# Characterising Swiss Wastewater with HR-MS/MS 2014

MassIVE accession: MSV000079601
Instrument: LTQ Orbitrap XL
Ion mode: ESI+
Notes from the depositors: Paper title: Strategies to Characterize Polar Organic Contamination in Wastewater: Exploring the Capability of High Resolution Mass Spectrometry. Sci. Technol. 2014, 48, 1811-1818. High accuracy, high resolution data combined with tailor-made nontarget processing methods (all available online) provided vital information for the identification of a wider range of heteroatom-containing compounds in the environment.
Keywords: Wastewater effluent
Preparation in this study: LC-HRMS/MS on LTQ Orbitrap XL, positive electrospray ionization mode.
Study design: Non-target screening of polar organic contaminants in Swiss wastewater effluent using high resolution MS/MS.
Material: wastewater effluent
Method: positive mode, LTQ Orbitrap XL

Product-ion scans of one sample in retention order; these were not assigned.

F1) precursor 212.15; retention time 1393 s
- 119.121 | 69
- 126.098 | 82
- 141.115 | 61
- 152.118 | 51
- 156.028 | 65
- 163.052 | 753
- 170.011 | 1000
- 175.892 | 104
- 179.038 | 61
- 179.960 | 388
- 181.955 | 104
- 183.914 | 70
- 194.007 | 298
- 194.986 | 284
- 195.941 | 48

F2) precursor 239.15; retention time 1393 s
- 77.993 | 96
- 88.945 | 64
- 104.917 | 35
- 112.848 | 51
- 119.125 | 85
- 132.864 | 369
- 161.976 | 61
- 167.078 | 79
- 168.936 | 120
- 170.935 | 181
- 176.893 | 71
- 181.944 | 683
- 182.803 | 43
- 189.048 | 47
- 193.070 | 418
- 195.139 | 435
- 202.957 | 41
- 204.940 | 86
- 207.021 | 1000
- 210.961 | 78
- 221.071 | 603

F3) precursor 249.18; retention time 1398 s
- 189.010 | 120
- 190.966 | 44
- 202.991 | 78
- 207.034 | 57
- 213.057 | 34
- 216.746 | 138
- 231.011 | 1000

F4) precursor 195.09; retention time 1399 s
- 135.068 | 65
- 137.888 | 432
- 149.106 | 31
- 162.843 | 1000
- 167.156 | 32
- 177.056 | 187

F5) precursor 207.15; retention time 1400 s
- 72.038 | 142
- 72.946 | 30
- 80.991 | 36
- 88.862 | 568
- 100.992 | 76
- 107.146 | 41
- 129.020 | 98
- 133.040 | 1000
- 145.002 | 490
- 147.032 | 80
- 150.925 | 910
- 161.148 | 41
- 164.967 | 265
- 173.905 | 114
- 174.881 | 971
- 178.911 | 66
- 188.972 | 545
- 191.863 | 32

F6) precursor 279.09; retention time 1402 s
- 148.891 | 688
- 200.861 | 372
- 204.817 | 1000
- 210.911 | 42
- 223.033 | 47
- 233.003 | 34
- 246.951 | 373
- 261.067 | 73

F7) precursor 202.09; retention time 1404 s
- 124.034 | 144
- 130.075 | 31
- 145.932 | 1000
- 157.915 | 50
- 166.048 | 31
- 169.849 | 480
- 174.005 | 112
- 184.969 | 172

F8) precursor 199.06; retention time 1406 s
- 71.925 | 102
- 99.037 | 33
- 111.089 | 33
- 124.990 | 134
- 125.989 | 268
- 139.128 | 35
- 140.976 | 35
- 143.056 | 33
- 152.931 | 79
- 154.980 | 66
- 166.939 | 1000
- 181.031 | 257

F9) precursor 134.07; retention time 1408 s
- 89.006 | 173
- 100.948 | 31
- 101.849 | 1000
- 115.930 | 100

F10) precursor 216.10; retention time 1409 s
- 132.965 | 84
- 146.049 | 47
- 160.147 | 62
- 170.951 | 185
- 173.019 | 197
- 173.913 | 1000
- 183.906 | 100
- 187.836 | 58
- 188.869 | 66
- 197.968 | 221
- 198.910 | 468

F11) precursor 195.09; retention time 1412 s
- 89.055 | 31
- 132.987 | 49
- 137.923 | 251
- 149.026 | 74
- 162.796 | 1000
- 167.034 | 63
- 177.019 | 176

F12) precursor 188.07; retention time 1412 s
- 83.004 | 95
- 87.956 | 68
- 88.888 | 75
- 127.890 | 62
- 132.128 | 113
- 139.167 | 39
- 142.907 | 113
- 145.949 | 1000
- 154.990 | 54
- 155.833 | 859
- 159.013 | 171
- 160.098 | 256
- 170.056 | 765
- 170.955 | 44

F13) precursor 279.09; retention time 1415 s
- 148.855 | 741
- 200.933 | 473
- 204.175 | 58
- 204.795 | 1000
- 211.036 | 35
- 218.832 | 45
- 222.902 | 90
- 232.883 | 59
- 246.916 | 356
- 261.149 | 62

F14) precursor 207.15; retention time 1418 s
- 80.901 | 73
- 88.906 | 495
- 128.967 | 37
- 133.017 | 590
- 144.967 | 528
- 148.938 | 103
- 151.030 | 1000
- 161.954 | 37
- 162.803 | 53
- 164.841 | 128
- 174.908 | 620
- 176.949 | 64
- 178.921 | 62
- 189.090 | 167

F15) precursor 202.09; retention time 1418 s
- 124.037 | 181
- 145.861 | 1000
- 170.015 | 325
- 173.894 | 160
- 185.031 | 235

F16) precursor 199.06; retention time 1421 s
- 71.909 | 211
- 74.004 | 76
- 84.939 | 66
- 90.987 | 46
- 107.135 | 46
- 111.048 | 105
- 113.076 | 40
- 124.990 | 251
- 125.888 | 1000
- 134.942 | 128
- 137.055 | 35
- 139.954 | 36
- 143.108 | 95
- 152.900 | 102
- 154.866 | 202
- 181.063 | 420
- 182.038 | 45

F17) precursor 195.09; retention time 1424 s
- 80.882 | 61
- 88.943 | 98
- 109.946 | 31
- 130.949 | 82
- 132.952 | 130
- 135.077 | 82
- 136.918 | 46
- 137.900 | 1000
- 149.027 | 116
- 150.941 | 45
- 176.881 | 349
- 180.876 | 60

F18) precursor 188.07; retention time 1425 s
- 87.925 | 87
- 100.870 | 55
- 109.851 | 74
- 127.864 | 50
- 131.995 | 384
- 141.958 | 43
- 144.950 | 49
- 146.018 | 1000
- 156.092 | 223
- 159.038 | 63
- 159.900 | 87
- 170.067 | 241
- 170.909 | 204
- 173.070 | 156

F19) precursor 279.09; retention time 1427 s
- 80.880 | 34
- 148.852 | 641
- 200.985 | 384
- 204.762 | 1000
- 222.882 | 35
- 232.943 | 77
- 246.925 | 386
- 261.108 | 45

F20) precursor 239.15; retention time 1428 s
- 77.958 | 119
- 88.923 | 98
- 90.900 | 394
- 92.992 | 126
- 122.917 | 85
- 130.152 | 71
- 132.900 | 185
- 144.969 | 32
- 147.072 | 49
- 153.117 | 43
- 157.031 | 41
- 164.979 | 66
- 171.073 | 80
- 176.789 | 38
- 179.030 | 242
- 180.785 | 52
- 181.936 | 899
- 183.160 | 121
- 189.069 | 72
- 193.025 | 260
- 195.072 | 354
- 196.920 | 69
- 202.985 | 58
- 206.944 | 1000
- 209.033 | 112
- 221.136 | 709

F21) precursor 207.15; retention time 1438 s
- 71.958 | 147
- 80.895 | 63
- 88.885 | 459
- 90.958 | 152
- 100.982 | 105
- 132.900 | 607
- 144.974 | 348
- 148.966 | 38
- 151.018 | 1000
- 161.009 | 98
- 163.021 | 43
- 165.029 | 128
- 173.890 | 64
- 174.801 | 708
- 176.911 | 33
- 189.042 | 210

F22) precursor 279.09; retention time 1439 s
- 148.891 | 771
- 200.891 | 630
- 204.771 | 1000
- 210.801 | 33
- 220.953 | 44
- 223.097 | 32
- 233.018 | 117
- 246.887 | 409
- 261.027 | 43

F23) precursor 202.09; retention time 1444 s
- 110.874 | 32
- 124.078 | 59
- 131.841 | 53
- 141.955 | 47
- 145.960 | 1000
- 155.980 | 34
- 157.118 | 55
- 169.883 | 336
- 173.975 | 224
- 183.917 | 174
- 185.013 | 165

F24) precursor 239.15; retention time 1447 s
- 71.914 | 45
- 88.915 | 47
- 90.986 | 206
- 128.916 | 59
- 132.998 | 433
- 160.920 | 39
- 170.921 | 85
- 174.836 | 60
- 178.964 | 147
- 182.198 | 598
- 182.983 | 55
- 192.081 | 67
- 192.852 | 183
- 194.982 | 298
- 196.964 | 66
- 203.007 | 163
- 206.954 | 1000
- 209.166 | 40
- 211.050 | 44
- 221.018 | 657

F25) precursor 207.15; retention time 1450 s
- 71.989 | 96
- 88.986 | 386
- 90.950 | 62
- 119.010 | 43
- 129.144 | 31
- 133.014 | 678
- 144.950 | 181
- 150.971 | 1000
- 161.008 | 94
- 164.932 | 148
- 174.847 | 627
- 189.058 | 232
- 190.020 | 39
- 190.929 | 37

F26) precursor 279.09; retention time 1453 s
- 148.918 | 538
- 200.874 | 355
- 204.812 | 1000
- 211.063 | 30
- 222.989 | 45
- 246.977 | 460
- 261.153 | 46

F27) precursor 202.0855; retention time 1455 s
- 124.037 | 99
- 142.062 | 40
- 142.925 | 45
- 145.832 | 1000
- 156.988 | 52
- 170.055 | 322
- 174.112 | 175
- 185.046 | 83

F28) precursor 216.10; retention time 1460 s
- 108.916 | 73
- 131.923 | 63
- 133.082 | 86
- 152.199 | 63
- 156.055 | 47
- 160.006 | 61
- 170.835 | 278
- 173.867 | 1000
- 183.902 | 489
- 188.206 | 55
- 193.960 | 40
- 198.136 | 405
- 198.837 | 149

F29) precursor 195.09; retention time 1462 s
- 88.923 | 199
- 97.000 | 54
- 116.866 | 62
- 130.955 | 119
- 132.862 | 136
- 135.002 | 76
- 137.940 | 1000
- 148.970 | 66
- 151.038 | 54
- 152.967 | 67
- 167.071 | 46
- 176.829 | 472
- 180.896 | 93

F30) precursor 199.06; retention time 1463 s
- 71.992 | 94
- 80.924 | 43
- 84.924 | 39
- 110.935 | 39
- 125.068 | 170
- 125.926 | 314
- 134.930 | 47
- 154.816 | 71
- 166.874 | 1000
- 168.891 | 104
- 170.961 | 56
- 181.021 | 187
